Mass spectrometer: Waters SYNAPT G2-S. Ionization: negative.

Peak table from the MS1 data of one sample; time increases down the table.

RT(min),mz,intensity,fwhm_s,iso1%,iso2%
12.45,365.237,6.5e2,14,-,-
12.45,640.627,5.6e2,6,-,-
12.51,858.566,4.2e2,11,58,-
12.51,166.000,3.4e2,30,-,-
12.53,332.922,3.4e2,9,-,-
12.54,906.620,5.5e2,6,-,-
12.54,369.172,3.6e2,11,-,-
12.54,1068.669,3.1e2,6,-,-
12.54,146.965,2.9e2,12,-,-
12.56,337.041,3.9e2,8,-,-
12.59,439.964,3.1e2,24,-,-
12.61,367.159,4.1e2,25,-,-
12.61,397.227,3.6e2,19,-,-
12.66,266.151,6.1e2,15,-,-
12.67,187.097,4.4e2,23,-,-
12.69,425.365,1.3e3,6,-,-
12.69,525.290,5.5e2,4,-,-
12.69,316.948,4.5e2,11,-,-
12.71,507.273,4.2e2,46,-,-
12.71,209.079,3.4e2,15,-,-
12.71,214.477,3.1e2,15,-,-
12.73,491.362,3.9e2,11,-,-
12.74,808.551,8.3e2,19,-,-
12.74,297.153,3.2e2,57,-,-
12.76,681.534,4.4e2,5,-,-
12.76,551.046,2.9e2,16,-,-
12.79,809.559,3.8e2,19,-,-
12.81,337.208,5.2e2,10,-,-
12.81,834.569,4.8e2,28,-,-
12.81,257.051,2.9e2,16,-,-
12.86,860.591,6.0e2,18,63,-
12.86,379.158,3.5e2,32,-,-
12.87,860.580,5.7e2,18,66,-
12.87,357.161,3.5e2,5,-,-
12.91,439.255,1.1e3,4,41,-
12.91,187.098,3.9e2,19,-,-
12.91,321.212,3.4e2,26,-,-
12.93,695.551,4.0e2,9,34,-
12.93,382.176,3.3e2,5,-,-
12.94,206.986,3.2e2,29,-,-
